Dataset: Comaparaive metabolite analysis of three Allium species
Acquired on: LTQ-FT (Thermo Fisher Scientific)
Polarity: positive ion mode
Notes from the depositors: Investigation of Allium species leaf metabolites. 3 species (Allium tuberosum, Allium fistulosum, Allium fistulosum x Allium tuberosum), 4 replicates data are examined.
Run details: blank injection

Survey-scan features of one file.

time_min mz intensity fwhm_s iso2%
1.34 810.244 1.4e4 7 -
1.34 1101.772 1.2e4 30 -
1.34 810.268 1.1e4 23 -
1.34 1139.619 1.1e4 48 -
1.34 304.634 1.0e4 11 -
1.36 548.271 1.6e4 11 -
1.36 1115.521 1.2e4 20 -
1.36 810.807 9.6e3 11 -
1.39 1116.563 9.1e3 30 -
1.46 267.952 4.2e4 6 -
1.48 236.184 4.9e4 20 -
1.48 609.313 4.1e4 32 -
1.48 307.994 3.2e4 26 -
1.48 811.342 2.8e4 6 -
1.48 641.272 2.7e4 4 -
1.48 1102.669 2.7e4 23 -
1.48 810.283 2.1e4 14 -
1.48 1186.658 1.7e4 44 -
1.48 553.254 1.7e4 8 -
1.48 304.634 9.5e3 10 -
1.53 821.911 1.6e4 25 -
1.58 986.311 1.2e4 35 -
1.65 269.809 1.6e4 12 -
1.65 553.271 1.4e4 15 -
1.70 380.033 4.4e4 12 -
1.70 312.998 4.0e4 12 -
1.70 415.450 3.6e4 9 -
1.70 579.272 2.8e4 13 -
1.70 534.939 2.8e4 6 -
1.70 810.483 2.6e4 12 -
1.70 269.948 2.4e4 10 -
1.70 834.914 2.3e4 36 -
1.70 829.875 1.8e4 12 -
1.70 811.890 1.6e4 13 -
1.70 810.821 1.4e4 19 -
1.70 553.924 1.3e4 24 -
1.70 570.317 1.3e4 28 -
1.70 1361.208 1.3e4 27 -
1.70 811.961 1.2e4 13 -
1.70 810.279 1.1e4 24 -
1.70 611.311 1.0e4 25 -
1.70 829.413 9.1e3 9 -
1.72 820.154 1.5e4 25 -
1.77 236.184 5.8e4 7 -
1.77 1102.671 2.6e4 69 -
1.77 1115.023 2.1e4 9 -
1.77 415.700 2.1e4 12 -
1.77 553.589 2.1e4 12 -
1.77 376.033 1.5e4 15 -
1.77 810.806 1.3e4 24 -
1.77 535.273 1.2e4 10 -
1.77 810.249 1.0e4 9 -
1.80 313.992 3.5e4 18 -
1.80 821.902 2.1e4 89 -
1.80 626.346 1.8e4 19 -
1.80 540.606 1.5e4 7 -
1.80 1335.879 1.1e4 9 -
1.80 609.209 1.0e4 33 -
1.80 309.986 9.3e3 12 -
1.80 267.953 9.1e3 11 -
1.82 830.378 1.0e4 13 -
1.95 553.254 2.4e4 18 -
1.95 829.375 2.4e4 57 -
1.95 1102.739 1.6e4 12 -
1.95 610.218 1.3e4 6 -
1.95 104.168 1.3e4 12 -
1.95 609.213 1.2e4 24 -
1.95 610.319 1.1e4 30 -
1.95 554.265 1.1e4 18 -
1.97 312.999 4.0e4 18 -
2.00 810.955 4.6e4 15 -
2.00 811.941 1.9e4 18 -
2.00 1104.712 1.9e4 13 -
2.02 834.411 2.8e4 37 -
2.02 1362.767 2.7e4 16 -
2.02 810.826 1.5e4 9 -
2.05 308.006 3.2e4 13 -
2.07 307.997 5.4e4 21 -
2.07 236.184 5.2e4 24 -
2.07 540.605 2.3e4 12 -
2.07 1147.087 1.6e4 10 -
2.07 820.406 1.2e4 13 -
2.07 378.029 1.0e4 48 -
2.07 609.199 9.4e3 30 -
2.10 1080.223 2.1e4 56 -
2.12 236.184 3.3e4 7 -
2.12 309.990 3.2e4 6 -
2.12 548.271 2.8e4 22 -
2.12 810.975 2.5e4 15 -
2.12 539.619 2.4e4 9 -
2.12 359.746 2.0e4 22 -
2.12 810.320 1.8e4 33 -
2.12 609.371 1.0e4 4 -
2.14 844.462 1.5e4 46 -
2.30 814.990 1.7e4 15 -
2.30 830.379 1.2e4 24 -
2.30 1217.601 9.8e3 15 -
2.32 1361.771 6.5e4 9 -
2.32 1101.667 5.1e4 51 -
2.32 415.198 3.9e4 6 -
